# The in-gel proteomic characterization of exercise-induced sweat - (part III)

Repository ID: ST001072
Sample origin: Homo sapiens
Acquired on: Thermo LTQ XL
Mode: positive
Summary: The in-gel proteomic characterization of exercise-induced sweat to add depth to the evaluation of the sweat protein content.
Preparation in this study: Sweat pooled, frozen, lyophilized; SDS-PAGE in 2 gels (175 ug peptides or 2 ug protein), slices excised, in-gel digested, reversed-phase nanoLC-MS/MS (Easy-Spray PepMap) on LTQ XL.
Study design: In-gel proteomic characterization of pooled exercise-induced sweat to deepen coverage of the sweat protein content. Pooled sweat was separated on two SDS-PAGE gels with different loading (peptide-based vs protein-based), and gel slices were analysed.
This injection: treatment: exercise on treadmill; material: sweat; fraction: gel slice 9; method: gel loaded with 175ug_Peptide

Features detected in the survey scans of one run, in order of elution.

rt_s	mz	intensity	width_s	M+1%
3555	595.345	1.3e3	49	-
3565	493.313	7.8e3	49	-
3565	781.527	2.0e3	29	-
3565	851.570	1.5e3	29	-
3565	361.236	9.3e2	98	-
3565	947.590	8.5e2	59	-
3575	815.512	6.5e3	30	51
3575	719.491	4.5e3	39	-
3575	623.376	3.7e3	49	-
3575	697.413	3.1e3	59	-
3575	553.298	2.6e3	39	-
3575	609.360	2.5e3	49	-
3575	667.402	2.4e3	59	-
3575	859.538	2.1e3	30	-
3575	550.628	1.3e3	59	-
3575	369.352	9.5e2	74	-
3575	810.557	7.6e2	69	-
3575	904.568	6.9e2	39	-
3584	799.481	4.7e3	59	-
3584	755.455	3.1e3	59	-
3584	711.429	1.8e3	59	-
3584	648.647	1.4e3	39	-
3584	407.300	5.3e2	68	-
3594	649.449	4.3e3	30	-
3594	693.475	2.4e3	30	-
3594	405.321	6.5e2	49	-
3604	639.628	6.6e3	49	37
3604	533.529	1.6e3	49	-
3604	507.513	1.1e3	30	-
3604	521.529	7.7e2	49	-
3614	768.538	1.8e3	39	-
3614	467.205	1.6e3	64	-
3614	445.223	1.4e3	43	-
3614	603.534	8.7e2	82	-
3614	449.349	5.3e2	49	-
3614	577.519	4.3e2	49	-
3624	371.163	2.4e3	38	-
3624	371.102	2.3e3	44	21
3624	383.331	2.3e3	77	40
3624	357.148	2.2e3	33	-
3624	607.175	1.8e3	54	33
3624	531.144	1.7e3	34	45
3624	367.336	1.6e3	38	-
3624	440.268	1.6e3	33	-
3624	445.120	1.1e3	34	-
3624	643.588	1.0e3	39	-
3633	388.340	1.3e3	42	-
3633	429.319	8.3e2	38	-
3633	363.160	8.0e2	25	-
3633	513.133	5.5e2	18	-
3633	368.992	4.2e2	38	-
3637	971.615	9.8e2	22	-
3637	505.103	6.3e2	32	-
3637	420.992	5.7e2	39	-
3637	385.347	4.7e2	67	-
3639	1325.176	9.9e2	22	-
3639	383.266	8.8e2	27	-
3639	353.249	7.9e2	29	-
3639	381.244	4.7e2	22	-
3642	383.296	5.8e3	37	20
3642	379.265	3.5e3	46	-
3642	401.167	2.6e3	27	-
3642	399.291	1.1e3	19	-
3642	411.290	6.7e2	19	-
3642	393.280	6.4e2	13	-
3642	431.086	5.7e2	58	-
3646	395.259	6.9e3	46	21
3646	397.275	6.5e3	37	23
3646	457.272	6.2e3	33	32
3646	365.285	4.8e3	42	21
3646	383.157	2.4e3	46	-
3646	369.142	2.1e3	22	-
3646	367.301	1.8e3	37	-
3646	387.152	1.0e3	27	-
3646	411.254	8.4e2	39	-
3646	871.434	4.0e2	19	-
3653	351.306	9.2e2	22	-
3660	360.324	5.4e3	42	21
3670	1390.729	9.0e3	37	96
3670	1399.227	8.4e3	37	-
3670	1391.478	7.9e3	44	-
3670	1113.384	6.7e3	51	-
3670	1400.470	5.7e3	30	-
3670	590.326	2.5e3	27	-
3670	409.272	2.3e3	68	-
3680	1398.474	8.5e3	37	87
3680	1112.582	6.3e3	44	65
3680	1201.692	4.2e3	51	-
3680	1123.574	4.2e3	51	-
3680	1045.566	3.8e3	68	-
3680	437.215	3.3e3	73	-
3680	1404.718	2.2e3	37	-
3690	1119.783	7.2e3	58	-
3690	991.522	7.0e3	65	74
3690	1120.565	6.9e3	52	-
3690	758.416	4.9e3	63	-
3690	1118.780	2.5e3	53	-
3697	413.266	7.5e3	54	-
3697	551.258	7.4e3	58	-
3697	664.342	5.7e3	58	-
3697	1119.982	5.5e3	50	-
3697	467.205	4.2e3	39	-
3697	932.481	3.7e3	70	-
3697	409.220	3.3e3	60	-
3697	1144.249	2.9e3	44	135
3697	850.443	2.8e3	64	-
3697	503.108	2.4e3	60	-
3700	1115.582	5.7e3	34	-
3700	371.163	4.9e3	30	-
3700	1110.564	4.4e3	44	-
3700	1147.093	3.3e3	32	-
3703	367.993	2.4e3	76	-
3706	666.285	2.1e3	58	-
3714	374.854	2.0e3	21	-
3716	357.147	3.9e3	21	-
3718	394.301	2.1e3	18	-
3723	380.871	1.5e3	20	-
3730	376.900	8.2e3	35	-
3730	374.904	1.9e3	39	-
3730	392.866	1.1e3	16	-
3732	373.081	1.3e3	14	-
3738	370.883	3.7e3	18	-
3738	428.841	1.3e3	16	-
3739	352.922	1.2e3	16	-
3739	358.067	1.0e3	12	-
3741	401.985	9.1e2	13	-
3741	577.127	7.7e2	14	-
3744	371.944	1.9e3	27	-
3762	358.068	1.1e3	21	-
3768	401.789	1.9e3	24	-
3770	403.814	1.1e3	15	-
3770	352.794	1.0e3	10	-
3774	385.847	9.5e2	18	-
3778	419.755	1.4e3	53	-
3780	374.831	1.6e3	26	-
3784	392.841	1.4e3	18	-
3789	350.788	1.9e3	48	-
3790	452.809	9.2e2	25	-
3792	358.067	1.1e3	41	-
3793	376.845	1.4e3	20	-
3798	682.857	8.9e2	11	-
3801	432.803	6.0e2	22	-
3803	357.795	7.8e2	21	-
3809	368.845	1.2e3	15	-
3809	356.787	8.8e2	16	-
3810	412.793	1.1e3	15	-
3812	374.854	8.4e2	18	-
3812	362.838	8.1e2	9	-
3814	362.026	8.9e2	21	-
3815	428.765	1.1e3	13	-
3815	577.126	8.5e2	14	-
3815	474.790	6.9e2	11	-
3816	401.984	1.5e3	11	-
3818	350.811	1.4e3	9	-
3820	394.846	6.0e2	15	-
3821	427.758	7.3e2	12	-
